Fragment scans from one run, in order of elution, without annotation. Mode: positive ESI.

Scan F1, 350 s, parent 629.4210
	108.0922   5
	184.0884   6
	185.0960   12
	257.0852   5
	277.1577   5
	295.1669   72
	296.1717   13
	296.1867   6
	297.1910   6
	315.1948   9
	366.2186   5
	583.2452   5
	610.3649   6
	611.3728   100
	612.3315   5
	612.3697   28
	612.3920   13
	613.3765   8

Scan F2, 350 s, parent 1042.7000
	305.0883   20
	307.0367   21
	347.1421   19
	392.1000   22
	431.2269   24
	463.0693   55
	513.2899   52
	620.1792   31
	689.3444   48
	751.2874   23
	881.2663   38
	912.4575   55
	1024.5208   100
	1025.5122   84
	1026.4919   23
	1026.5360   22
	1027.5280   20
	1040.6104   20

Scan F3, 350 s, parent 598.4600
	123.1201   10
	247.2402   12
	263.2354   10
	265.2505   12
	340.3193   100
	341.3214   16
	512.2991   10
	516.2151   8
	570.2134   11
	579.2613   14
	580.2999   9
	581.1551   10
	584.3719   9

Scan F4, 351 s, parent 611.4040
	234.0737   100
	272.1281   78
	280.1682   42
	297.1834   92
	299.1977   42
	377.3269   48
	442.1801   69
	442.2372   44
	487.7518   47
	502.2743   50
	583.3740   45
	593.3511   58
	594.4371   88
	596.1699   51

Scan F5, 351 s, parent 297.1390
	171.0809   9
	185.0926   7
	187.1107   20
	223.1502   3
	241.1574   13
	241.1956   4
	269.1904   100
	270.1926   19
	271.1917   4

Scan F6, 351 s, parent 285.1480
	105.0703   6
	181.1340   100
	182.1307   11
	185.0900   6
	210.1010   6
	215.1189   14
	229.1247   14
	230.0726   7
	241.0759   8
	242.1071   7
	243.0922   7
	255.1152   6
	256.0958   6
	256.1223   9
	257.0952   5
	266.1434   8
	269.0823   5
	269.1246   6

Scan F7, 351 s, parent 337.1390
	185.1106   28
	223.0765   27
	267.1010   24
	268.2513   31
	279.1725   53
	280.1752   25
	281.1211   24
	291.1000   25
	295.0948   100
	295.1403   30
	296.1102   44
	307.1105   28
	308.1034   25
	309.1154   25
	310.1444   37
	311.1649   24
	319.1381   24
	320.1362   24

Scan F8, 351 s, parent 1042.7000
	184.0688   53
	345.0777   55
	387.1943   47
	456.2508   75
	492.1747   50
	529.3305   100
	535.3165   48
	536.1790   46
	551.3824   63
	613.3651   81
	666.1808   76
	752.3414   49
	797.4400   74
	861.6284   51
	912.5461   44
	991.4501   47
	997.4890   50
	1026.5088   66

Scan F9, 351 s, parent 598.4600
	67.0555   44
	121.1027   88
	135.1148   57
	161.1320   39
	240.0993   47
	263.2372   69
	265.2536   47
	340.3220   100
	372.2115   41
	489.2080   43
	543.3435   41
	569.2407   40
	582.3310   40
	582.3841   43

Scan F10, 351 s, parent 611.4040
	195.1130   65
	225.1687   58
	234.0697   100
	251.1768   53
	263.0877   63
	263.2383   91
	279.1588   66
	322.1786   52
	340.3030   72
	343.1901   64
	377.3110   74
	565.3766   75
	581.2318   59
	583.3857   56
	592.1817   58
	595.2755   52

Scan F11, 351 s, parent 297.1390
	157.1021   4
	159.0806   5
	185.0955   10
	187.1119   21
	188.1137   5
	189.0911   6
	213.0801   5
	213.1631   6
	223.1412   5
	239.0845   5
	241.1565   15
	241.1912   6
	254.0952   5
	269.1222   5
	269.1898   100
	270.1542   6
	270.1946   23
	283.1327   5

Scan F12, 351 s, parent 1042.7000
	113.0574   25
	166.0857   32
	218.1118   45
	266.1329   29
	335.1135   100
	372.0770   42
	394.3912   20
	395.2906   79
	446.2006   21
	460.1451   26
	624.3862   30
	725.8471   22
	750.3400   20
	911.3351   64
	912.5162   41
	913.5695   29
	966.2904   77
	1042.7130   50

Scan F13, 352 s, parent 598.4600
	81.0690   75
	265.2563   90
	333.6759   100
	556.1909   84
	560.2502   84

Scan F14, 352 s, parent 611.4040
	163.1148   49
	234.0718   65
	297.1866   48
	304.3493   52
	359.1042   52
	377.3203   100
	378.3224   62
	513.2549   61
	519.3726   42
	565.3711   43
	569.2651   70
	571.2057   67
	593.3485   80

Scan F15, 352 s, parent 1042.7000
	262.1587   38
	311.2383   42
	362.2844   53
	408.2286   37
	438.1470   40
	498.3735   51
	592.4214   43
	620.1650   55
	622.3948   36
	666.1906   55
	699.5713   100
	736.6124   41
	832.3293   67
	909.5988   50
	913.4872   40
	967.5602   39
	1018.3694   37
	1025.5508   47

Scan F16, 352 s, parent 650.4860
	96.0443   100
	253.1581   48
	281.1527   54

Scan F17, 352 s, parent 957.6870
	810.4695   100
	811.4740   36
	812.4788   11

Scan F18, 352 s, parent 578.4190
	362.1728   4
	433.3224   3
	435.3260   7
	437.3143   6
	445.3177   5
	463.2933   15
	494.3384   92
	495.3415   21
	496.3347   4
	506.3164   3
	506.3395   9
	517.3790   6
	534.4034   18
	535.4073   6
	546.3690   100
	547.3699   32
	548.3721   5

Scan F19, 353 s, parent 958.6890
	610.3680   4
	610.3941   9
	681.3944   5
	753.4465   5
	810.4718   100
	811.4734   43
	812.4754   20

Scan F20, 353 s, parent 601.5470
	81.0695   51
	95.0863   53
	109.0966   34
	133.0989   36
	135.1206   34
	149.1331   73
	175.1508   43
	256.0668   32
	263.2408   33
	265.2517   100
	319.2626   33
	501.1844   83
	505.1756   44
	542.2057   32
	559.2491   49

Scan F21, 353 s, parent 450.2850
	279.1798   71
	337.1658   76
	368.1231   75
	371.1344   77
	377.3196   60
	408.2485   100
	409.2161   54
	432.2160   57

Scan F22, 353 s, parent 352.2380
	95.0503   44
	145.0636   60
	237.0884   60
	256.1017   43
	280.1750   41
	323.1729   48
	333.1216   59
	334.1112   100
	336.1326   62
	336.1630   56
	337.1548   48

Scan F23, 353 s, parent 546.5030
	252.2308   51
	253.2328   11
	259.2409   22
	276.2684   100
	277.2743   12
	294.2792   14
	348.2895   24
	372.3261   19
	482.4701   25
	498.4657   15
	499.4722   8
	507.3395   7
	510.4685   27
	511.4734   8
	517.2109   7
	528.4795   69
	529.4813   29
	530.4854   19

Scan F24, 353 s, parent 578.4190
	159.1129   7
	215.1094   9
	427.1728   9
	463.3041   12
	464.2977   7
	494.3374   94
	495.3317   21
	495.3573   9
	507.3350   6
	517.3735   12
	531.3257   7
	534.4026   12
	546.3687   100
	547.3727   52
	548.3724   8
	550.1932   16
	559.2477   7

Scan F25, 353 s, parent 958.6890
	198.0877   13
	367.0769   6
	372.3320   15
	462.2709   5
	522.1896   9
	528.2887   7
	529.3779   11
	544.1821   5
	547.4928   7
	568.3062   6
	601.5506   7
	610.3943   8
	764.4612   5
	810.4750   100
	811.4797   61
	812.4804   17
	818.3199   12
	916.9738   8

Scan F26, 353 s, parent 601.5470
	81.0680   47
	109.1018   42
	135.1163   55
	247.2451   36
	263.2333   78
	265.2488   100
	525.3024   37
	559.2008   37
	583.1843   38

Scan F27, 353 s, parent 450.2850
	164.1065   30
	173.0892   100
	192.1387   61
	240.1051   27
	264.1110   24
	267.1431   37
	323.1941   65
	324.2014   23
	333.2198   25
	380.3951   31
	389.1828   27
	410.1295   26
	411.2138   27
	422.2968   29
	431.2687   65
	432.2664   28
	434.2718   36
	445.7267   25

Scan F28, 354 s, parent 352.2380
	267.1712   54
	270.1083   39
	281.1343   55
	293.1219   56
	296.1672   44
	309.1259   46
	309.1643   47
	309.1820   44
	311.1516   50
	312.1277   46
	324.1513   45
	324.1887   45
	326.1642   48
	334.6669   40
	335.1349   66
	336.1251   50
	337.1253   61
	352.2386   100

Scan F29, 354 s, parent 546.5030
	105.0690   9
	160.0728   19
	252.2295   88
	253.2337   17
	259.2435   17
	276.2695   100
	277.2709   21
	294.2804   28
	348.2886   30
	372.3269   34
	482.4772   11
	497.2367   9
	498.4648   19
	510.4548   17
	510.4724   16
	511.4623   15
	528.4789   100
	529.4783   34

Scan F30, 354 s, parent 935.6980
	127.0927   14
	155.0791   21
	275.1734   18
	276.1615   13
	277.1544   28
	320.1598   38
	322.1775   21
	362.2411   22
	377.3292   31
	386.1054   15
	390.2335   100
	391.2418   14
	503.3250   46
	504.3332   22
	505.3715   28
	859.3312   20
	869.4639   13
	904.5239   13

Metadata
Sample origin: Lecanicillium psalliotae
Mass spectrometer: Xevo TQ MS
Sample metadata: medium: coffee; strain: H35
Dataset: L psaliote H35 pure compared on three substrates
Accession: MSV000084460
